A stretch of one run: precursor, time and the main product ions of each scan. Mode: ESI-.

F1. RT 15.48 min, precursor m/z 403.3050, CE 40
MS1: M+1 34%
(117.037 1000)
(283.265 313)
(302.285 260)
(383.300 102)
(290.963 99)
(370.749 91)
(149.110 83)

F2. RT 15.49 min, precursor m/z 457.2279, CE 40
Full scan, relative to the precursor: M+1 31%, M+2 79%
(115.921 1000)
(302.308 94)
(172.954 66)
(100.933 51)
(457.227 50)
(116.929 49)
(99.926 44)
(120.034 41)
(288.960 41)

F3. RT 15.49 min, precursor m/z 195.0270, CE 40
(163.025 1000)
(177.017 455)
(132.014 417)
(181.035 410)
(131.014 380)
(159.153 296)

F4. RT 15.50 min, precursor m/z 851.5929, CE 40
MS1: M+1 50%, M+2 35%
(607.373 1000)
(302.296 497)
(851.589 496)
(363.152 241)
(284.268 188)
(115.921 186)
(616.902 177)
(591.338 174)
(406.302 161)
(102.017 150)

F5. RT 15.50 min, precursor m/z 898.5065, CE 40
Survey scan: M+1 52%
(283.264 1000)
(302.310 877)
(78.959 812)
(302.268 555)
(152.996 434)
(811.484 398)
(221.886 315)
(264.010 281)
(419.251 281)
(217.998 271)
(712.250 270)

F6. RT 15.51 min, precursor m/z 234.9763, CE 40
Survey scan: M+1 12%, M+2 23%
(59.014 1000)
(207.953 40)
(148.940 38)
(234.977 33)
(190.988 19)
(191.985 16)
(89.926 11)
(80.957 10)

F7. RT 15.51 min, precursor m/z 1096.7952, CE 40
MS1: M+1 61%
(790.540 1000)
(327.231 365)
(283.269 341)
(302.277 198)
(78.960 105)
(129.888 84)
(854.449 73)
(234.934 73)
(290.867 71)
(176.969 66)
(80.955 64)

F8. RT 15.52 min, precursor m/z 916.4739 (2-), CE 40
(916.472 1000)
(290.089 361)
(1542.864 196)
(1543.837 149)
(302.304 140)
(283.265 105)
(1544.851 83)
(126.056 59)
(291.090 44)
(581.186 43)
(476.539 42)
(904.502 42)
(154.052 41)
(142.051 41)
(536.696 39)
(245.145 35)
(234.453 34)
(188.999 29)

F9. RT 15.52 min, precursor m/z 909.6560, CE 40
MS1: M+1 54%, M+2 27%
(381.160 1000)
(625.383 854)
(363.149 308)
(283.265 149)
(365.129 76)
(302.274 56)
(302.311 51)
(78.959 44)
(625.501 41)
(210.957 34)
(212.935 32)
(115.921 28)
(441.898 25)
(353.732 23)
(223.233 23)
(246.271 22)
(125.044 20)

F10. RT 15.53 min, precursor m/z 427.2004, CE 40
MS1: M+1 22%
(182.979 1000)
(168.963 506)
(427.202 315)
(395.176 226)
(302.298 79)
(363.151 64)
(99.926 51)
(142.936 50)
(209.016 49)
(411.174 48)
(93.856 43)
(138.953 42)
(201.998 37)
(251.834 36)
(50.072 32)

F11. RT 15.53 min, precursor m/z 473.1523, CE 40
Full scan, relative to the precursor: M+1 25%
(473.153 1000)
(302.297 242)
(228.930 161)
(441.123 140)
(423.113 123)
(214.913 73)
(101.129 67)
(115.021 58)

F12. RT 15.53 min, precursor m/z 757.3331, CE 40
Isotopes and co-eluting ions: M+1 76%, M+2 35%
(115.921 1000)
(130.944 353)
(302.301 203)
(283.266 91)
(302.264 77)
(60.036 67)

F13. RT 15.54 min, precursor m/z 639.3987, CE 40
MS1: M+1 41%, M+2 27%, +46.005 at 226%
(395.176 1000)
(363.149 398)
(639.398 325)
(395.235 45)
(302.301 34)
(224.971 33)
(379.146 31)
(184.060 21)
(85.110 19)

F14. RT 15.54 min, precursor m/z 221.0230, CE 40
(221.024 1000)
(89.002 102)
(148.112 33)
(139.966 30)

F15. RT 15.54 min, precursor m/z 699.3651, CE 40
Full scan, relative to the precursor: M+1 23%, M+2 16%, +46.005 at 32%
(699.365 1000)
(639.399 199)
(395.176 197)
(455.141 172)
(423.117 126)
(512.552 114)
(374.455 94)

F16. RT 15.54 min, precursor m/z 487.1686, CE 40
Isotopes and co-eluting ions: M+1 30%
(487.169 1000)
(455.138 196)
(242.946 186)
(302.273 177)
(284.939 159)
(302.314 157)
(218.168 106)
(252.797 88)

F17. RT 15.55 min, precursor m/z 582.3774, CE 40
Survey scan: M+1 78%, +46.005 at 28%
(283.265 1000)
(508.339 511)
(59.014 315)
(78.959 278)
(153.859 270)
(260.151 212)

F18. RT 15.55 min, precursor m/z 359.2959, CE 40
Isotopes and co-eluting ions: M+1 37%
(359.297 1000)
(298.242 27)
(234.031 25)
(341.892 25)

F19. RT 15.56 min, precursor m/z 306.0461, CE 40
(288.035 1000)
(175.020 700)
(302.282 657)
(101.135 655)
(128.946 655)
(306.043 639)
(174.024 591)
(125.873 553)

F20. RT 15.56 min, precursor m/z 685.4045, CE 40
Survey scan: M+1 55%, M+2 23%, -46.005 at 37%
(381.160 1000)
(625.384 592)
(363.149 421)
(365.128 115)
(441.123 101)
(210.956 92)
(423.116 84)
(270.923 42)
(283.264 35)
(162.846 31)
(160.045 31)
(381.208 29)

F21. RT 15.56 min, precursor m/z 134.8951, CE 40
(134.895 1000)
(99.926 75)
(117.919 13)
(120.977 13)

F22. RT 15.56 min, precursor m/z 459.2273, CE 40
(283.265 1000)
(459.225 838)
(59.014 631)
(302.271 335)
(302.313 289)
(214.915 165)
(441.124 149)
(172.954 136)
(270.923 131)
(79.919 122)
(423.120 115)
(66.996 102)

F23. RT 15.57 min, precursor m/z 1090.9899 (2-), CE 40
(1090.979 1000)
(290.087 843)
(302.280 428)
(792.547 260)
(302.312 230)
(1703.341 214)
(1290.571 207)
(351.320 176)
(495.817 175)
(244.501 169)

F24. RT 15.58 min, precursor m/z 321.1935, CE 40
(321.193 1000)
(76.970 514)
(303.182 448)
(94.981 119)
(287.149 73)
(150.989 72)
(302.275 58)
(302.306 56)
(305.163 49)
(152.969 46)
(74.991 46)
(79.087 38)
(232.134 38)
(134.994 37)
(150.915 36)

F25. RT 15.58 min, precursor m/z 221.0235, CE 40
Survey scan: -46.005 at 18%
(221.024 1000)
(89.002 136)
(177.018 37)
(171.988 32)
(197.005 29)

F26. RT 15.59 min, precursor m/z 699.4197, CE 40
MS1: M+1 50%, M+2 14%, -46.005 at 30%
(395.177 1000)
(302.314 966)
(302.273 821)
(455.140 806)
(363.151 524)
(240.733 468)
(405.847 461)
(378.887 451)
(54.055 423)

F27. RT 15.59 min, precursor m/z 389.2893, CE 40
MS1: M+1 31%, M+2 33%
(302.280 1000)
(105.018 997)
(145.030 685)
(242.853 553)
(264.981 482)
(219.061 471)
(302.315 448)

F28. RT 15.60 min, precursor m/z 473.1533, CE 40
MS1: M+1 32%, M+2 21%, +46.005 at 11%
(473.153 1000)
(302.285 281)
(228.931 230)
(423.117 152)
(455.140 147)
(441.127 114)
(425.094 101)
(270.924 100)
(252.136 81)
(266.956 75)
(224.974 73)
(53.068 67)

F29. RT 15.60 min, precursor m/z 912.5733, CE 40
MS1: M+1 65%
(303.233 1000)
(838.530 555)
(302.297 499)
(78.959 495)
(912.577 203)
(327.231 199)
(852.592 193)
(817.303 166)
(311.678 152)
(146.989 152)
(64.017 122)

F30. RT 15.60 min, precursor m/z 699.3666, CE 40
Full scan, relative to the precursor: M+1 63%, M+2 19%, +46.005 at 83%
(699.357 1000)
(395.176 294)
(423.112 221)
(455.139 163)
(344.219 144)
(639.403 135)
(101.141 133)
(257.296 126)
(71.897 125)

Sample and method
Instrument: Thermo Q Exactive HF hybrid Orbitrap
Preparation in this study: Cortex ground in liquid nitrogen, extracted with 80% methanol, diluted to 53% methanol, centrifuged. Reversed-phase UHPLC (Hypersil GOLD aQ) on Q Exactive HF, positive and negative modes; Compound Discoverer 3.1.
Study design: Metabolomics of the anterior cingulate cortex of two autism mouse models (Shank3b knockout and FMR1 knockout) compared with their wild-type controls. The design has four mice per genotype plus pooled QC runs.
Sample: run type: pooled QC; material: Brain cortex; chromatography: Reversed phase; Thermo Hypersil GOLD aQ (100 x 2.1mm,1.9um)
Dataset: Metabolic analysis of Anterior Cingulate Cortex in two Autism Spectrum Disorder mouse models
